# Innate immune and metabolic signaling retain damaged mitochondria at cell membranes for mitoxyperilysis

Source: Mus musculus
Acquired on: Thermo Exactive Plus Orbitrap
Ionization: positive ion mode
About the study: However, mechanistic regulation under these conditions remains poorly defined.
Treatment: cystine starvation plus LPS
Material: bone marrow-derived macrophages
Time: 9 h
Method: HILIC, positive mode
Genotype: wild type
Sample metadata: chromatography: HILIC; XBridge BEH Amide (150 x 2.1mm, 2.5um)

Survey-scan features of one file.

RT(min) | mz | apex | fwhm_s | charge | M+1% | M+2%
7.71 | 134.0810 | 3.7e5 | 32 | - | - | -
7.71 | 188.1410 | 2.8e5 | 30 | - | - | -
7.78 | 240.1798 | 7.5e5 | 21 | 1 | 11 | -
7.78 | 133.0857 | 6.3e5 | 27 | - | - | -
7.78 | 107.0490 | 6.1e5 | 39 | - | - | -
7.78 | 124.0504 | 4.3e5 | 11 | - | - | -
7.78 | 83.0495 | 4.0e5 | 9 | - | - | -
7.78 | 212.1488 | 2.9e5 | 27 | - | - | -
7.78 | 177.1117 | 2.3e5 | 23 | - | - | -
7.82 | 217.1041 | 4.2e5 | 23 | - | - | -
7.86 | 116.0705 | 2.7e5 | 87 | - | - | -
7.90 | 112.0868 | 2.7e5 | 12 | - | - | -
7.90 | 184.1330 | 2.2e5 | 128 | - | - | -
7.94 | 226.1433 | 5.8e5 | 123 | 1 | 17 | -
7.94 | 124.1119 | 3.3e5 | 183 | - | - | -
7.94 | 165.1385 | 2.1e5 | 154 | - | - | -
7.98 | 168.1228 | 6.6e5 | 25 | - | - | -
7.98 | 173.0782 | 3.1e5 | 21 | - | - | -
8.02 | 90.0549 | 1.3e6 | 19 | - | - | -
8.02 | 256.1746 | 2.6e5 | 23 | - | - | -
8.06 | 239.1483 | 2.1e6 | 23 | 1 | 11 | -
8.06 | 60.0558 | 3.1e5 | 71 | - | - | -
8.06 | 284.2059 | 3.0e5 | 19 | - | - | -
8.09 | 88.1120 | 2.8e5 | 167 | - | - | -
8.13 | 157.9745 | 1.1e6 | 17 | - | - | -
8.13 | 135.0803 | 5.4e5 | 26 | - | - | -
8.13 | 159.9699 | 3.4e5 | 17 | - | - | -
8.13 | 139.9878 | 2.7e5 | 17 | - | - | -
8.17 | 199.0010 | 1.3e6 | 17 | 1 | 7 | 36
8.17 | 577.5177 | 2.2e5 | 110 | 1 | 45 | -
8.25 | 300.2007 | 7.1e5 | 19 | 1 | 13 | -
8.25 | 283.1743 | 6.1e5 | 26 | 1 | 14 | -
8.29 | 257.1853 | 1.2e6 | 71 | 1 | 13 | -
8.29 | 124.0523 | 4.0e5 | 47 | - | - | -
8.29 | 146.0599 | 2.6e5 | 119 | - | - | -
8.33 | 428.3546 | 4.0e5 | 51 | - | - | -
8.33 | 253.1176 | 3.8e5 | 31 | - | - | -
8.37 | 233.1490 | 4.5e5 | 22 | - | - | -
8.37 | 300.2887 | 2.4e5 | 34 | - | - | -
8.41 | 141.1021 | 1.0e6 | 38 | 1 | 6 | -
8.41 | 407.2351 | 4.7e5 | 12 | - | - | -
8.41 | 145.1083 | 4.0e5 | 60 | - | - | -
8.41 | 84.0555 | 2.6e5 | 10 | - | - | -
8.41 | 69.0447 | 1.9e5 | 22 | - | - | -
8.41 | 358.2763 | 1.9e5 | 46 | - | - | -
8.45 | 344.2268 | 8.5e5 | 17 | 1 | 15 | -
8.45 | 393.2194 | 3.6e5 | 12 | - | - | -
8.49 | 372.2919 | 6.5e5 | 46 | 1 | 20 | -
8.49 | 327.2002 | 2.2e5 | 17 | - | - | -
8.53 | 253.2380 | 2.2e5 | 214 | - | - | -
8.53 | 128.0705 | 2.0e5 | 69 | - | - | -
8.61 | 314.0908 | 2.6e6 | 24 | 1 | 11 | 5
8.61 | 299.0930 | 8.9e5 | 26 | 1 | 31 | 42
8.61 | 460.2684 | 8.6e5 | 17 | 1 | 33 | -
8.61 | 488.2998 | 8.5e5 | 50 | 1 | 34 | -
8.61 | 388.2530 | 5.7e5 | 14 | 1 | 14 | -
8.61 | 706.5355 | 5.6e5 | 82 | 1 | 48 | -
8.61 | 473.2637 | 5.4e5 | 57 | 1 | 24 | -
8.61 | 316.2109 | 5.4e5 | 12 | - | - | -
8.61 | 663.4519 | 5.0e5 | 19 | 1 | 51 | -
8.61 | 145.1698 | 4.2e5 | 107 | - | - | -
8.61 | 678.5038 | 4.2e5 | 41 | 1 | 43 | -
8.61 | 226.1797 | 3.7e5 | 17 | - | - | -
8.61 | 736.5403 | 3.6e5 | 10 | 1 | 45 | -
8.61 | 367.1316 | 2.8e5 | 158 | 1 | 24 | -
8.61 | 718.5358 | 2.8e5 | 65 | - | - | -
8.61 | 133.0646 | 2.6e5 | 46 | - | - | -
8.61 | 297.1323 | 2.6e5 | 55 | - | - | -
8.61 | 662.4985 | 2.3e5 | 24 | 1 | 48 | -
8.61 | 296.0803 | 2.1e5 | 24 | - | - | -
8.61 | 61.0107 | 2.1e5 | 26 | - | - | -
8.61 | 258.1692 | 2.0e5 | 127 | - | - | -
8.61 | 316.2295 | 2.0e5 | 29 | - | - | -
8.61 | 330.2450 | 1.9e5 | 38 | - | - | -
8.61 | 712.2986 | 1.8e5 | 12 | - | - | -
8.65 | 360.2369 | 5.6e5 | 62 | - | - | -
8.65 | 238.0929 | 3.4e5 | 24 | - | - | -
8.65 | 611.1818 | 2.0e5 | 113 | - | - | -
8.65 | 164.1389 | 2.0e5 | 82 | - | - | -
8.65 | 266.0876 | 1.9e5 | 58 | - | - | -
8.65 | 117.1021 | 1.8e5 | 150 | - | - | -
8.69 | 288.1983 | 5.5e5 | 34 | 1 | 16 | -
8.69 | 321.0893 | 4.7e5 | 12 | - | - | -
8.69 | 302.2139 | 3.0e5 | 34 | - | - | -
8.69 | 434.7789 | 2.9e5 | 31 | 2 | 57 | -
8.73 | 135.0803 | 1.0e6 | 17 | - | - | -
8.73 | 521.3345 | 7.3e5 | 22 | 1 | 29 | 32
8.73 | 274.1828 | 6.3e5 | 29 | 1 | 16 | -
8.77 | 195.1225 | 9.9e5 | 38 | - | - | -
8.77 | 485.3576 | 5.3e5 | 22 | 1 | 25 | -
8.77 | 432.2793 | 1.9e5 | 17 | - | - | -
8.81 | 81.0447 | 1.2e6 | 10 | - | - | -
8.81 | 243.1822 | 9.3e5 | 22 | 2 | 25 | -
8.81 | 99.0552 | 3.9e5 | 10 | - | - | -
8.85 | 260.1672 | 2.4e6 | 29 | 1 | 13 | 5
8.85 | 250.0928 | 1.4e6 | 46 | 1 | 11 | -
8.85 | 152.0565 | 9.2e5 | 103 | - | - | -
8.85 | 175.0864 | 7.7e5 | 55 | - | - | -
8.85 | 233.1491 | 4.7e5 | 24 | - | - | -
8.85 | 89.0708 | 3.1e5 | 163 | - | - | -
8.85 | 419.1990 | 1.8e5 | 14 | - | - | -
8.89 | 239.1483 | 1.0e6 | 29 | 1 | 12 | -
8.89 | 217.1042 | 3.3e5 | 31 | - | - | -
8.89 | 261.1301 | 2.4e5 | 43 | - | - | -
8.89 | 123.0803 | 2.0e5 | 105 | - | - | -
8.93 | 135.0803 | 2.7e6 | 14 | 1 | 9 | -
8.93 | 344.2057 | 2.7e6 | 14 | 1 | 17 | -
8.93 | 299.1480 | 2.5e6 | 14 | 1 | 14 | -
8.93 | 165.0755 | 1.9e6 | 14 | - | - | -
8.93 | 116.0817 | 8.6e5 | 101 | - | - | -
8.93 | 120.0654 | 7.1e5 | 17 | - | - | -
8.93 | 151.0963 | 4.7e5 | 31 | - | - | -
8.93 | 129.0545 | 4.3e5 | 17 | - | - | -
8.93 | 147.0650 | 2.7e5 | 14 | - | - | -
8.93 | 316.1745 | 2.1e5 | 12 | - | - | -
8.97 | 246.1516 | 2.1e6 | 31 | 1 | 13 | 5
8.97 | 283.1743 | 3.8e5 | 26 | - | - | -
8.97 | 507.1394 | 1.9e5 | 29 | - | - | -
9.01 | 127.0501 | 2.2e6 | 36 | - | - | -
9.01 | 169.0686 | 1.8e6 | 53 | - | - | -
9.01 | 108.0555 | 7.1e5 | 77 | - | - | -
9.01 | 239.1054 | 5.4e5 | 91 | - | - | -
9.01 | 732.5513 | 5.1e5 | 77 | - | - | -
9.01 | 445.1846 | 3.9e5 | 17 | 1 | 21 | -
9.01 | 490.2426 | 3.6e5 | 17 | - | - | -
9.01 | 300.2008 | 3.3e5 | 29 | - | - | -
9.01 | 337.1206 | 3.1e5 | 12 | - | - | -
9.01 | 242.1381 | 2.3e5 | 19 | - | - | -
9.01 | 784.6627 | 2.1e5 | 29 | 1 | 53 | -
9.06 | 700.5693 | 2.6e6 | 14 | 1 | 44 | 10
9.06 | 194.0810 | 7.1e5 | 10 | - | - | -
9.06 | 682.5583 | 6.1e5 | 12 | 1 | 43 | -
9.06 | 625.5168 | 3.6e5 | 67 | - | - | -
9.06 | 232.1360 | 3.0e5 | 36 | - | - | -
9.06 | 585.3732 | 2.9e5 | 14 | - | - | -
9.10 | 344.2268 | 2.4e5 | 24 | - | - | -
9.14 | 209.1506 | 3.0e5 | 19 | - | - | -
9.14 | 238.0891 | 2.9e5 | 22 | - | - | -
9.18 | 123.0790 | 2.1e6 | 22 | - | - | -
9.18 | 82.0525 | 1.5e6 | 22 | - | - | -
9.18 | 81.0446 | 8.5e5 | 12 | - | - | -
9.22 | 172.1694 | 1.9e5 | 34 | - | - | -
9.26 | 323.1049 | 8.2e5 | 19 | 1 | 16 | -
9.26 | 91.0538 | 2.4e5 | 10 | - | - | -
9.30 | 393.1579 | 1.2e6 | 12 | 1 | 20 | -
9.30 | 113.0708 | 9.0e5 | 12 | - | - | -
9.30 | 408.1940 | 7.1e5 | 12 | 1 | 30 | -
9.30 | 384.7708 | 5.7e5 | 21 | - | - | -
9.30 | 307.1100 | 5.0e5 | 12 | - | - | -
9.30 | 446.0526 | 4.3e5 | 19 | - | - | -
9.30 | 283.0491 | 4.2e5 | 22 | - | - | -
9.30 | 314.3407 | 3.9e5 | 41 | - | - | -
9.30 | 709.0701 | 3.8e5 | 22 | - | - | -
9.30 | 393.0493 | 3.4e5 | 21 | - | - | -
9.30 | 526.3604 | 1.9e5 | 19 | 2 | 76 | -
9.30 | 632.1936 | 1.9e5 | 12 | - | - | -
9.30 | 445.6350 | 1.8e5 | 19 | 3 | 76 | -
9.33 | 338.0492 | 2.3e6 | 22 | - | - | -
9.33 | 340.0462 | 1.8e6 | 22 | - | - | -
9.33 | 357.0868 | 1.2e6 | 12 | - | - | -
9.33 | 336.0521 | 1.1e6 | 22 | - | - | -
9.33 | 177.0433 | 1.0e6 | 62 | - | - | -
9.33 | 179.0403 | 9.4e5 | 79 | - | - | -
9.33 | 713.0641 | 9.3e5 | 22 | 1 | 12 | 74
9.33 | 114.0371 | 8.8e5 | 12 | - | - | -
9.33 | 342.0432 | 7.5e5 | 22 | - | - | -
9.33 | 711.0671 | 7.3e5 | 22 | - | - | -
9.33 | 285.0462 | 5.9e5 | 24 | - | - | -
9.33 | 287.0432 | 3.9e5 | 38 | - | - | -
9.33 | 167.0813 | 3.7e5 | 53 | - | - | -
9.33 | 717.0583 | 3.5e5 | 62 | - | - | -
9.33 | 444.0556 | 3.2e5 | 24 | - | - | -
9.33 | 391.0523 | 3.0e5 | 22 | - | - | -
9.33 | 352.1314 | 2.9e5 | 12 | - | - | -
9.33 | 189.0689 | 2.7e5 | 12 | - | - | -
9.33 | 122.0599 | 2.6e5 | 48 | - | - | -
9.33 | 448.0498 | 2.4e5 | 24 | - | - | -
9.33 | 261.1260 | 1.9e5 | 10 | - | - | -
9.33 | 231.1698 | 1.8e5 | 82 | - | - | -
9.37 | 295.1102 | 1.9e6 | 12 | 1 | 14 | -
9.37 | 311.1050 | 1.5e6 | 14 | 1 | 15 | -
9.37 | 181.0373 | 2.9e5 | 84 | - | - | -
9.37 | 344.0403 | 2.0e5 | 36 | - | - | -
9.37 | 540.0281 | 1.8e5 | 24 | 3 | 109 | -
9.41 | 290.1412 | 2.0e6 | 26 | 1 | 14 | 4
9.45 | 627.5326 | 1.1e6 | 72 | 1 | 43 | -
9.45 | 208.1904 | 4.3e5 | 155 | - | - | -
9.45 | 101.0345 | 3.1e5 | 34 | - | - | -
9.45 | 887.5610 | 3.0e5 | 55 | 1 | 53 | -
9.45 | 218.1205 | 2.7e5 | 31 | - | - | -
9.45 | 599.5021 | 1.9e5 | 53 | - | - | -
9.45 | 121.0395 | 1.9e5 | 14 | - | - | -
9.49 | 130.1589 | 1.5e6 | 89 | - | - | -
9.49 | 126.0661 | 8.9e5 | 36 | - | - | -
9.49 | 603.5335 | 4.7e5 | 62 | - | - | -
9.49 | 629.5494 | 2.5e5 | 58 | 1 | 48 | -
9.49 | 346.1305 | 1.9e5 | 94 | - | - | -
9.53 | 473.2636 | 2.1e6 | 10 | 1 | 26 | -
9.53 | 488.2997 | 2.1e6 | 10 | - | - | -
9.53 | 460.2683 | 2.1e6 | 10 | - | - | -
9.53 | 432.2369 | 1.5e6 | 10 | - | - | -
9.53 | 309.1112 | 7.0e5 | 17 | 1 | 26 | -
9.53 | 663.4517 | 5.2e5 | 10 | - | - | -
9.53 | 736.5402 | 3.7e5 | 10 | - | - | -
9.53 | 209.2009 | 2.9e5 | 34 | - | - | -
9.53 | 112.0756 | 2.4e5 | 65 | - | - | -
9.53 | 721.5040 | 2.3e5 | 26 | - | - | -
9.53 | 293.0945 | 1.8e5 | 19 | - | - | -
9.61 | 385.2726 | 1.1e6 | 12 | 1 | 32 | -
9.61 | 557.2856 | 5.0e5 | 10 | 1 | 32 | -
9.61 | 602.3441 | 3.6e5 | 10 | - | - | -
9.61 | 387.2882 | 3.5e5 | 12 | - | - | -
9.61 | 579.2679 | 3.0e5 | 12 | - | - | -
9.65 | 204.1050 | 5.9e5 | 38 | - | - | -
9.65 | 361.2726 | 5.5e5 | 12 | - | - | -
9.65 | 276.1256 | 3.6e5 | 34 | - | - | -
9.65 | 315.1428 | 3.5e5 | 24 | - | - | -
9.65 | 142.0862 | 2.9e5 | 29 | - | - | -
9.65 | 555.2666 | 2.1e5 | 19 | - | - | -
9.65 | 363.2882 | 2.1e5 | 14 | - | - | -
9.69 | 213.1958 | 1.0e6 | 38 | - | - | -
9.69 | 511.3023 | 9.9e5 | 12 | 1 | 27 | -
9.69 | 533.2845 | 9.2e5 | 12 | 1 | 23 | -
9.69 | 556.3592 | 8.1e5 | 10 | - | - | -
9.69 | 493.2916 | 6.7e5 | 12 | - | - | -
9.69 | 303.0763 | 5.7e5 | 12 | - | - | -
9.69 | 88.0213 | 3.8e5 | 14 | - | - | -
9.69 | 279.0790 | 3.3e5 | 12 | - | - | -
9.69 | 86.0963 | 3.2e5 | 58 | - | - | -
9.69 | 475.2808 | 2.6e5 | 10 | - | - | -
9.69 | 235.0894 | 2.5e5 | 12 | - | - | -
9.69 | 341.3038 | 2.5e5 | 12 | - | - | -
9.69 | 325.0582 | 2.1e5 | 10 | - | - | -
9.69 | 139.0946 | 1.9e5 | 110 | - | - | -
9.73 | 305.1519 | 1.6e6 | 12 | - | - | -
9.73 | 120.0807 | 1.2e6 | 17 | - | - | -
9.73 | 132.1018 | 1.0e6 | 14 | - | - | -
9.73 | 174.0581 | 5.3e5 | 17 | - | - | -
9.73 | 350.2097 | 4.8e5 | 10 | - | - | -
9.73 | 363.2049 | 3.8e5 | 10 | - | - | -
9.73 | 394.1960 | 3.8e5 | 14 | - | - | -
9.73 | 298.3095 | 2.9e5 | 17 | - | - | -
9.77 | 166.0860 | 2.0e6 | 17 | 1 | 11 | -
9.77 | 254.2220 | 1.2e6 | 38 | 1 | 12 | -
9.77 | 103.9554 | 6.3e5 | 58 | - | - | -
9.77 | 157.1698 | 4.7e5 | 58 | - | - | -
9.77 | 337.2726 | 4.1e5 | 12 | - | - | -
9.77 | 132.0766 | 3.6e5 | 67 | - | - | -
9.77 | 105.9537 | 3.0e5 | 62 | - | - | -
9.77 | 159.1126 | 2.9e5 | 257 | - | - | -
9.77 | 107.0491 | 2.8e5 | 43 | - | - | -
9.77 | 521.3344 | 2.5e5 | 55 | - | - | -
9.77 | 256.0743 | 2.0e5 | 10 | - | - | -
9.81 | 339.1361 | 2.0e6 | 12 | 1 | 12 | -
9.81 | 384.1939 | 7.7e5 | 12 | 1 | 21 | -
9.81 | 397.1892 | 6.8e5 | 12 | - | - | -
9.81 | 146.0922 | 4.6e5 | 67 | - | - | -
9.81 | 121.9660 | 4.5e5 | 53 | - | - | -
9.81 | 808.5813 | 3.9e5 | 10 | - | - | -
9.81 | 810.5977 | 3.4e5 | 10 | - | - | -
9.81 | 355.1310 | 3.2e5 | 12 | - | - | -
9.81 | 174.0548 | 3.1e5 | 17 | - | - | -
9.81 | 776.5561 | 2.8e5 | 7 | - | - | -
9.81 | 225.2069 | 2.6e5 | 193 | - | - | -
9.81 | 396.1575 | 2.4e5 | 14 | - | - | -
9.81 | 117.1385 | 2.0e5 | 58 | - | - | -
9.81 | 362.1733 | 1.9e5 | 19 | - | - | -
9.81 | 441.2154 | 1.8e5 | 10 | - | - | -
9.85 | 138.0912 | 2.3e6 | 106 | - | - | -
9.85 | 272.1307 | 1.7e6 | 41 | 1 | 15 | -
9.85 | 297.0894 | 1.2e6 | 12 | - | - | -
9.85 | 750.5394 | 6.7e5 | 12 | 1 | 50 | -
9.85 | 748.5236 | 5.1e5 | 10 | - | - | -
9.85 | 782.5650 | 4.8e5 | 12 | 1 | 43 | -
9.85 | 752.5559 | 4.4e5 | 12 | 1 | 55 | -
9.85 | 194.1537 | 3.9e5 | 43 | - | - | -
9.85 | 353.1518 | 3.6e5 | 14 | - | - | -
9.85 | 539.2761 | 3.3e5 | 10 | - | - | -
9.85 | 393.1579 | 3.3e5 | 14 | - | - | -
9.85 | 313.2726 | 3.2e5 | 12 | - | - | -
9.85 | 182.0810 | 3.2e5 | 14 | - | - | -
9.85 | 174.0217 | 2.6e5 | 19 | - | - | -
9.85 | 123.9642 | 2.1e5 | 50 | - | - | -
9.85 | 746.5068 | 2.0e5 | 12 | - | - | -
9.85 | 347.2165 | 2.0e5 | 17 | - | - | -
9.89 | 786.5973 | 2.2e6 | 12 | 1 | 53 | 18
9.89 | 724.5247 | 1.0e6 | 12 | 1 | 49 | -
9.89 | 125.0708 | 4.7e5 | 24 | - | - | -
9.89 | 784.5822 | 4.3e5 | 10 | - | - | -
9.89 | 311.2570 | 4.2e5 | 12 | - | - | -
9.89 | 744.5877 | 2.6e5 | 12 | - | - | -
9.89 | 116.1432 | 2.1e5 | 91 | - | - | -
9.93 | 758.5657 | 1.7e6 | 10 | 1 | 47 | -
9.93 | 746.6034 | 9.1e5 | 12 | 1 | 45 | -
9.93 | 293.1899 | 3.8e5 | 22 | 2 | 41 | -
9.93 | 768.5501 | 3.0e5 | 12 | - | - | -
9.93 | 728.5566 | 2.9e5 | 12 | 1 | 51 | -
9.93 | 219.1334 | 2.5e5 | 22 | - | - | -
9.93 | 585.3731 | 2.5e5 | 22 | - | - | -
9.93 | 165.1391 | 2.1e5 | 24 | - | - | -
9.97 | 61.0398 | 2.5e6 | 33 | - | - | -
9.97 | 702.5404 | 9.8e5 | 14 | 1 | 43 | -
9.97 | 144.0654 | 5.0e5 | 14 | - | - | -
9.97 | 718.5717 | 4.9e5 | 12 | 1 | 44 | -
9.97 | 730.5356 | 3.7e5 | 10 | - | - | -
9.97 | 192.0686 | 3.5e5 | 14 | - | - | -
9.97 | 279.1331 | 3.4e5 | 14 | - | - | -
9.97 | 700.5246 | 2.4e5 | 12 | - | - | -
9.97 | 303.1905 | 2.2e5 | 12 | - | - | -
9.97 | 131.9616 | 1.9e5 | 53 | - | - | -
10.01 | 734.5675 | 1.9e6 | 12 | 1 | 49 | 13
10.01 | 245.1489 | 1.0e6 | 12 | - | - | -
10.01 | 744.5514 | 7.9e5 | 12 | 1 | 40 | -
10.01 | 383.1623 | 6.0e5 | 29 | 1 | 20 | -
10.01 | 271.2623 | 5.8e5 | 64 | 1 | 18 | -
10.01 | 746.5675 | 5.5e5 | 19 | 1 | 49 | -
10.01 | 704.5197 | 4.9e5 | 10 | - | - | -
10.01 | 720.5520 | 4.2e5 | 10 | 1 | 44 | -
10.01 | 258.1151 | 2.6e5 | 38 | - | - | -
10.01 | 674.5087 | 2.2e5 | 12 | - | - | -
10.01 | 290.2065 | 2.0e5 | 12 | - | - | -
10.05 | 706.5353 | 2.2e6 | 12 | 1 | 42 | -
10.05 | 718.5356 | 5.6e5 | 17 | 1 | 45 | -
10.05 | 378.1470 | 3.5e5 | 12 | - | - | -
10.05 | 464.2818 | 2.6e5 | 10 | - | - | -
10.05 | 205.0968 | 1.8e5 | 10 | - | - | -
10.05 | 716.5199 | 1.8e5 | 10 | - | - | -
10.09 | 678.5037 | 4.1e5 | 7 | - | - | -
10.09 | 530.2869 | 3.9e5 | 10 | - | - | -
10.09 | 381.2008 | 2.7e5 | 22 | - | - | -
10.09 | 181.1697 | 2.4e5 | 233 | - | - | -
10.09 | 154.0861 | 2.3e5 | 228 | - | - | -
10.13 | 811.6656 | 5.1e5 | 17 | 1 | 48 | -
10.13 | 320.1052 | 3.0e5 | 12 | - | - | -
10.13 | 799.6653 | 3.0e5 | 17 | - | - | -
10.13 | 508.3025 | 3.0e5 | 10 | - | - | -
10.13 | 124.0756 | 2.8e5 | 55 | - | - | -
10.13 | 815.6869 | 2.0e5 | 17 | - | - | -
10.17 | 230.2473 | 2.2e6 | 33 | - | - | -
10.17 | 134.0599 | 1.7e6 | 26 | 1 | 7 | -
10.17 | 80.9478 | 1.5e6 | 31 | - | - | -
10.17 | 339.1361 | 1.3e6 | 17 | - | - | -
10.17 | 785.6496 | 1.3e6 | 14 | 1 | 52 | -
10.17 | 199.1802 | 8.9e5 | 38 | 1 | 12 | -
10.17 | 243.1822 | 8.3e5 | 43 | 2 | 27 | -
10.17 | 82.9448 | 5.7e5 | 29 | - | - | -
10.17 | 217.1542 | 3.7e5 | 140 | - | - | -
10.17 | 757.6179 | 2.9e5 | 14 | - | - | -
10.17 | 113.0344 | 2.0e5 | 24 | - | - | -
10.17 | 171.0780 | 1.9e5 | 50 | - | - | -
10.21 | 323.1083 | 2.2e6 | 14 | 1 | 11 | 8
10.21 | 150.0582 | 1.4e6 | 19 | - | - | -
10.21 | 240.2064 | 1.3e6 | 31 | 1 | 12 | -
10.21 | 729.5877 | 1.1e6 | 12 | 1 | 34 | -
10.21 | 184.0726 | 1.1e6 | 14 | - | - | -
10.21 | 381.1612 | 6.5e5 | 14 | - | - | -
10.21 | 368.1660 | 5.5e5 | 17 | - | - | -
10.21 | 182.1901 | 5.1e5 | 21 | - | - | -
10.21 | 485.3574 | 4.5e5 | 48 | 1 | 28 | -
10.21 | 677.5560 | 4.1e5 | 10 | - | - | -
10.21 | 337.1747 | 3.8e5 | 17 | - | - | -
10.21 | 143.1541 | 3.1e5 | 86 | - | - | -
10.21 | 760.6368 | 2.6e5 | 12 | - | - | -
10.21 | 426.1682 | 2.3e5 | 12 | - | - | -
10.21 | 133.0316 | 1.9e5 | 19 | - | - | -
10.25 | 309.1257 | 1.0e6 | 93 | - | - | -
10.25 | 165.1393 | 2.5e5 | 38 | - | - | -
10.25 | 753.5837 | 2.2e5 | 10 | - | - | -
10.29 | 717.5876 | 1.9e6 | 14 | 1 | 49 | 11
10.29 | 338.6207 | 2.8e5 | 36 | - | - | -
10.29 | 468.9699 | 2.7e5 | 14 | 3 | 56 | -
10.29 | 297.2778 | 2.1e5 | 104 | - | - | -
10.29 | 282.1850 | 1.8e5 | 26 | - | - | -
10.33 | 428.3722 | 2.3e6 | 9 | 1 | 28 | -
10.33 | 419.3144 | 1.8e6 | 399 | - | - | -
10.33 | 124.9997 | 1.6e6 | 12 | - | - | -
10.33 | 761.6240 | 1.2e6 | 9 | 1 | 46 | -
10.33 | 269.1375 | 7.1e5 | 394 | - | - | -
10.33 | 433.3301 | 5.1e5 | 396 | - | - | -
10.33 | 726.0557 | 4.4e5 | 9 | - | - | -
10.33 | 783.5126 | 3.6e5 | 12 | - | - | -
10.33 | 351.9790 | 3.5e5 | 21 | - | - | -
10.33 | 338.4202 | 3.0e5 | 24 | - | - | -
10.33 | 352.2299 | 2.8e5 | 24 | - | - | -
10.33 | 281.9855 | 2.5e5 | 26 | - | - | -
10.33 | 281.7848 | 2.3e5 | 19 | - | - | -
10.33 | 723.5387 | 1.8e5 | 9 | - | - | -
10.37 | 403.2314 | 1.6e6 | 396 | - | - | -
10.37 | 479.3235 | 9.0e5 | 14 | 1 | 28 | -
10.37 | 120.1018 | 6.7e5 | 17 | - | - | -
10.37 | 463.3284 | 5.9e5 | 12 | 1 | 33 | -
10.37 | 481.3391 | 4.6e5 | 14 | - | - | -
10.37 | 231.2506 | 3.4e5 | 33 | - | - | -
10.37 | 711.5378 | 3.0e5 | 12 | - | - | -
10.37 | 687.5403 | 2.6e5 | 9 | - | - | -
10.37 | 226.0833 | 2.3e5 | 12 | - | - | -
10.41 | 118.0861 | 2.2e6 | 21 | - | - | -
10.41 | 414.3566 | 6.4e5 | 9 | - | - | -
10.41 | 697.5228 | 6.0e5 | 9 | - | - | -
10.41 | 673.5243 | 4.7e5 | 12 | - | - | -
